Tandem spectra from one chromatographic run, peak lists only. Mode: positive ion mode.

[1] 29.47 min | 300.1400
strong (>30%): 113.965 194.801 240.136 265.277 282.294 283.125
medium (5-30%): 127.061 189.115 244.867 254.247

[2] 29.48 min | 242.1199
strong (>30%): 181.981 224.092 225.187
medium (5-30%): 169.082 183.026 184.117 196.076 199.024 199.909 223.169

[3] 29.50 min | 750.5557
strong (>30%): 322.234 614.780 620.262 665.393 690.413 691.435 692.459 732.258 733.389
medium (5-30%): 663.501

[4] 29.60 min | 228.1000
strong (>30%): 169.953 186.934 192.241 210.084 211.123
medium (5-30%): 167.899 169.201 186.049 198.010 204.991

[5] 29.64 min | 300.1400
strong (>30%): 153.981 282.272 283.175
medium (5-30%): 98.133 165.054 224.220 240.202 253.220 264.318 269.128

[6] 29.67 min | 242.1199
strong (>30%): 182.015 224.126
medium (5-30%): 169.055 183.144 184.152 196.178 199.044 200.060 206.049 225.181

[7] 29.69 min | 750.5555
strong (>30%): 614.473 663.424 665.261 691.310 692.402 732.483 733.519
medium (5-30%): 657.610 690.302 731.617

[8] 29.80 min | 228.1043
strong (>30%): 168.051 168.978 170.091 210.108 211.081
medium (5-30%): 133.917 182.193 186.105 192.236 200.092

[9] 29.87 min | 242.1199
strong (>30%): 182.030 183.017 224.104 225.084
medium (5-30%): 98.103 169.043 181.077 184.169 196.079 200.021

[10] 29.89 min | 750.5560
strong (>30%): 732.726 733.562 750.555
medium (5-30%): 626.556 639.809 663.388 665.433 690.097 692.367 732.035

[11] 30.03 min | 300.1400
strong (>30%): 283.074
medium (5-30%): 114.085 128.052 207.137 240.093 240.976 245.128 257.956 263.795 282.226

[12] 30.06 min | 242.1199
strong (>30%): 182.048 224.184 225.145
medium (5-30%): 98.063 169.090 183.078 184.216 196.182 200.152 206.191

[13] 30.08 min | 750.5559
strong (>30%): 613.677 614.487 663.431 665.010 690.240 691.133 692.303 714.398 732.538 733.530

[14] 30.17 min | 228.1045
strong (>30%): 168.047 169.093 169.994 186.102 187.009 192.224 193.157 210.253 211.058
medium (5-30%): 182.121

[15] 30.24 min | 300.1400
strong (>30%): 226.060 240.039 241.226 254.282 258.043 282.209 283.178
medium (5-30%): 162.008 168.179 208.166

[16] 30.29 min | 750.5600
strong (>30%): 615.050 626.689 665.107 690.564 691.499 692.409 732.738 733.517
medium (5-30%): 715.440 731.986

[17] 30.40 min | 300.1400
strong (>30%): 240.261 254.097 282.155 283.091
medium (5-30%): 101.893 171.032 182.218 212.190 245.012 270.315

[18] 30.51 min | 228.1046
strong (>30%): 168.020 170.093 210.137 211.051
medium (5-30%): 169.072 182.193 186.164 186.971 192.224 193.177

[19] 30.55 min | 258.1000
strong (>30%): 240.186 241.116
medium (5-30%): 128.128 169.148 184.196 185.172 213.125 222.076 230.191 241.845

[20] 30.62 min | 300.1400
strong (>30%): 282.098 283.113
medium (5-30%): 114.062 169.021 184.017 220.221 238.182 240.303 245.102 265.223

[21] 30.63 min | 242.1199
strong (>30%): 181.997 224.190 225.212
medium (5-30%): 98.093 142.063 169.080 183.008 183.936 196.198 200.123

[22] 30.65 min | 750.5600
strong (>30%): 663.429 665.419 690.477 691.582 692.396 715.543 732.554 733.450
medium (5-30%): 614.476 714.488

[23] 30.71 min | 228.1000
strong (>30%): 167.961 169.137 170.067 182.148 192.051 193.163 210.063 211.038
medium (5-30%): 187.020 200.076

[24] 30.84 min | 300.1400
strong (>30%): 240.061 282.173 283.107
medium (5-30%): 123.090 138.089 171.014 186.013 201.093 202.192 284.083

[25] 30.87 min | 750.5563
strong (>30%): 665.086 690.497 692.495 731.781 732.597 733.578
medium (5-30%): 614.381 620.267 663.553 715.440

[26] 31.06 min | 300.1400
strong (>30%): 239.988 258.295 282.091 283.116
medium (5-30%): 105.082 114.001 135.082 138.064 242.049 244.998

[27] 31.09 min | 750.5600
strong (>30%): 626.460 665.527 690.266 691.260 692.325 714.396 715.361 732.626 733.573
medium (5-30%): 662.477

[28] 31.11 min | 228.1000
strong (>30%): 168.051 170.121 192.165 193.198 210.245 211.179
medium (5-30%): 140.083 169.029 182.148 186.948

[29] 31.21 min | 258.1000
strong (>30%): 240.254 241.061
medium (5-30%): 96.040 172.101 174.974 198.076 201.207 212.190 213.091 223.081

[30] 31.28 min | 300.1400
strong (>30%): 240.033 255.212 265.283 283.084
medium (5-30%): 82.097 114.016 208.025 252.958 272.058 282.151

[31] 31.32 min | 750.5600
strong (>30%): 663.334 665.142 689.526 690.330 692.267 714.503 732.531 733.412
medium (5-30%): 615.233 691.201

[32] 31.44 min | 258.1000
strong (>30%): 240.193 241.175
medium (5-30%): 128.081 162.164 171.151 197.134 199.192 212.178 217.924 258.104

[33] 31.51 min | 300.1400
strong (>30%): 239.872 282.148 283.124
medium (5-30%): 114.095 148.039 168.142 191.921 193.107 199.949 202.230

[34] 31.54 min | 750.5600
strong (>30%): 663.535 690.544 692.316 732.452
medium (5-30%): 620.455 665.075 689.727 714.852 715.663 733.651

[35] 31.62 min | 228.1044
strong (>30%): 192.146 210.037 211.245
medium (5-30%): 168.109 169.084 170.191 182.170 184.231 186.112 193.208

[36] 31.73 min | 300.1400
strong (>30%): 282.116 283.092
medium (5-30%): 151.976 196.110 198.030 200.071 209.112 240.170 244.997 289.948

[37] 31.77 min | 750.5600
strong (>30%): 410.243 614.248 663.053 663.957 665.393 676.513 690.355 692.374 731.904 732.617

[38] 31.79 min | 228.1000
strong (>30%): 167.995 170.059 192.189 210.164
medium (5-30%): 124.100 155.041 182.190 186.039 187.062 193.154

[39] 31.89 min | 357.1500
strong (>30%): 123.065 209.142 265.270 269.270 283.253 297.213 339.217
medium (5-30%): 197.044 225.093 311.169

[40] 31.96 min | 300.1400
strong (>30%): 114.875 226.124 253.998 282.183 283.205
medium (5-30%): 199.250 216.218 219.849 240.042 269.862

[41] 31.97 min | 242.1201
strong (>30%): 169.088 182.001 224.057 225.085
medium (5-30%): 74.108 182.988 184.109 195.217 199.119 200.066

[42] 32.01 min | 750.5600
strong (>30%): 663.538 690.456 692.403 732.559 733.527
medium (5-30%): 601.218 613.832 615.053 676.509 691.412

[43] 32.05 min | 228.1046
strong (>30%): 167.931 170.108 186.183 187.050 192.113 193.203 210.064 211.146
medium (5-30%): 122.998 182.085

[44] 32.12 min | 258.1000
strong (>30%): 240.069 241.234
medium (5-30%): 128.135 185.049 197.124 198.124 212.225 213.228 216.008 223.162

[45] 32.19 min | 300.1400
strong (>30%): 283.242
medium (5-30%): 97.011 184.128 211.015 213.996 232.156 240.082 243.188 272.217 282.193

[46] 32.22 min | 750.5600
strong (>30%): 614.199 618.381 662.407 663.425 665.456 672.653 690.490 692.404 732.581 733.513

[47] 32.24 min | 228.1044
strong (>30%): 168.059 170.070 210.108 211.010
medium (5-30%): 169.036 170.986 182.182 186.172 187.047 200.225

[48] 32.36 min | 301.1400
strong (>30%): 83.105 138.001 221.001 245.235 283.187
medium (5-30%): 169.193 187.028 213.146 265.273 292.356

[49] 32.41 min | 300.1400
strong (>30%): 169.023 195.052 224.134 226.067 229.085 241.984 242.775 245.220 259.010 283.293

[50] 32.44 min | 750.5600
strong (>30%): 661.919 663.452 665.070 690.313 691.270 692.331 714.561 731.765 732.493 733.502

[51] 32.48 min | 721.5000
strong (>30%): 123.042 137.057 195.098 211.093 255.121 357.146 371.163 372.165 385.181 595.338

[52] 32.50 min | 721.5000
strong (>30%): 531.015 585.191 591.348 595.177 636.119 636.982 661.388 663.364 703.504 704.499

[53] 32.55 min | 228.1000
strong (>30%): 167.984 170.006 186.081 210.153 211.129
medium (5-30%): 95.041 121.987 175.140 187.088 193.183

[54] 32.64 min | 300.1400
strong (>30%): 197.110 257.125 282.227 283.105
medium (5-30%): 136.126 168.027 170.187 240.190 241.225 258.989

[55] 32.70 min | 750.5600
strong (>30%): 614.162 615.063 665.509 690.156 691.423 692.343 693.310 732.529 733.576 741.910

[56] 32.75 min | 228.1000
strong (>30%): 168.082 170.135 193.228 210.106 211.130
medium (5-30%): 152.042 169.114 182.160 186.194 187.067

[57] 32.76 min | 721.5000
strong (>30%): 123.041 181.084 195.098 197.078 255.120 269.136 357.148 371.163 372.161 605.377

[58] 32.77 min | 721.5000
strong (>30%): 721.496
medium (5-30%): 585.137 591.419 636.397 661.371 663.409 664.509 685.512 703.616 704.645

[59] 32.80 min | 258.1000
strong (>30%): 240.171 241.167
medium (5-30%): 74.099 114.053 123.136 185.022 198.066 198.985 216.092 222.985

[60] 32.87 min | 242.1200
strong (>30%): 182.005 224.256 225.133
medium (5-30%): 98.064 169.088 183.050 184.220 199.168 200.029 206.243

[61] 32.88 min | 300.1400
strong (>30%): 138.004 282.157 283.136
medium (5-30%): 114.090 153.165 159.071 211.238 245.063 255.256 266.115

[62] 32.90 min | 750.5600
strong (>30%): 614.255 663.421 665.332 690.567 691.574 692.429 715.572 731.917 732.732 733.605

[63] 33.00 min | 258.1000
strong (>30%): 240.008 241.137
medium (5-30%): 137.028 139.115 140.011 158.090 198.064 213.129 217.923 229.988

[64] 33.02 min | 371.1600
strong (>30%): 146.953 255.152 259.122 268.274 283.060 311.180 313.208 353.157 355.053
medium (5-30%): 241.189

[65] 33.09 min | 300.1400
strong (>30%): 282.337 283.325
medium (5-30%): 113.942 182.996 211.924 215.090 240.241 245.109 255.181 257.140

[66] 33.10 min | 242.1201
strong (>30%): 182.030 223.997
medium (5-30%): 98.076 130.060 156.171 169.102 183.044 184.035 200.055 225.090

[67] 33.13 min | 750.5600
strong (>30%): 614.024 665.217 690.516 691.342 692.406 732.371 733.484
medium (5-30%): 676.373 714.412 715.491

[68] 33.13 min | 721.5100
strong (>30%): 123.042 137.056 195.098 197.078 271.119 357.146 371.163 372.167 385.179 595.331

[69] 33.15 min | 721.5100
strong (>30%): 591.320 636.334 661.414 663.416 703.519
medium (5-30%): 373.271 585.186 595.216 685.453 704.409

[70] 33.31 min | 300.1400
strong (>30%): 98.122 258.186 282.284 283.322
medium (5-30%): 95.120 121.907 198.203 240.068 266.255 272.304

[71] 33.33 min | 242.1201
strong (>30%): 181.938 224.024
medium (5-30%): 164.048 169.049 183.067 184.165 196.183 200.059 206.212 225.069

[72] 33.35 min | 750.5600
strong (>30%): 614.187 663.419 665.299 690.360 692.390 732.477 733.421
medium (5-30%): 691.376 714.352 715.481

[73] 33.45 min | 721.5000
strong (>30%): 123.041 181.083 195.099 197.078 255.122 357.146 371.163 372.164 373.160 595.342

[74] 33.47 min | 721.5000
strong (>30%): 585.302 591.231 595.422 636.358 661.396 663.501 675.511 685.424 702.741 703.608

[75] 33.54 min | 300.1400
strong (>30%): 283.074
medium (5-30%): 113.974 122.939 154.999 196.135 218.136 222.055 227.096 255.759 282.272

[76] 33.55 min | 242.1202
strong (>30%): 182.027 224.082 225.189
medium (5-30%): 98.089 169.129 183.064 184.204 196.012 197.106 200.059

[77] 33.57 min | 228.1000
strong (>30%): 167.939 169.102 170.097 192.153 210.129 211.134
medium (5-30%): 140.175 186.978 193.175 200.107

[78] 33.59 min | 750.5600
strong (>30%): 615.164 663.524 665.421 690.363 692.386 732.254 732.901 733.590
medium (5-30%): 693.353 714.501

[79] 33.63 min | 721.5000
strong (>30%): 123.041 181.084 195.100 197.077 211.094 255.121 357.148 371.163 372.166 385.181

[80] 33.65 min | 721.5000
strong (>30%): 591.366 595.293 636.350 661.493 662.566 663.434 685.537 703.229 704.143
medium (5-30%): 686.726

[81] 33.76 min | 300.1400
strong (>30%): 114.062 117.055 125.993 245.298 254.886 258.216 282.314 283.159
medium (5-30%): 204.209 205.169

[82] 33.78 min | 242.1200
strong (>30%): 182.079 224.098 225.197
medium (5-30%): 169.014 183.131 184.015 196.051 200.011 205.860 214.219

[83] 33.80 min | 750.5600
strong (>30%): 663.456 665.301 690.480 692.365 732.549 733.592
medium (5-30%): 614.215 620.366 666.121 691.522

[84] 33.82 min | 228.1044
strong (>30%): 168.038 170.016 186.158 192.210 210.137 211.116
medium (5-30%): 169.088 182.208 186.966 193.197

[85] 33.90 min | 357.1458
strong (>30%): 136.948 208.991 265.178 283.227 297.073 339.231
medium (5-30%): 123.093 196.963 225.049 311.277

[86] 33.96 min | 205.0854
strong (>30%): 148.911
medium (5-30%): 104.072 105.051 187.073
weak (<5%): 145.127 163.990 176.902

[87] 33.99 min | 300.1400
strong (>30%): 282.346 283.231
medium (5-30%): 114.134 172.174 192.080 195.108 213.064 241.070 242.045 243.173

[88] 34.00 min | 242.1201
strong (>30%): 181.975 224.091 225.007
medium (5-30%): 98.032 126.162 156.144 169.128 182.964 196.087 199.907

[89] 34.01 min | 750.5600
strong (>30%): 102.128 249.754 293.911 358.151 434.249 465.502 485.525 612.473 692.314 750.558

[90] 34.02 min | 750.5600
strong (>30%): 614.089 614.984 690.383 692.407 715.571 732.707
medium (5-30%): 662.408 665.254 714.522 723.578

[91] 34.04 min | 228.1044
strong (>30%): 169.013 170.032 182.138 186.997 192.142 210.079 211.228
medium (5-30%): 151.985 168.024 193.073

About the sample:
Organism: Homo sapiens
Acquired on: LTQ Velos ETD
Preparation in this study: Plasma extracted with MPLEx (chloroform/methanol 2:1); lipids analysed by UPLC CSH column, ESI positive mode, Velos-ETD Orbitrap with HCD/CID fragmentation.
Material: blood plasma
Clinical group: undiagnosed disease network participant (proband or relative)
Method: LC-MS/MS lipidomics, positive mode
Dataset: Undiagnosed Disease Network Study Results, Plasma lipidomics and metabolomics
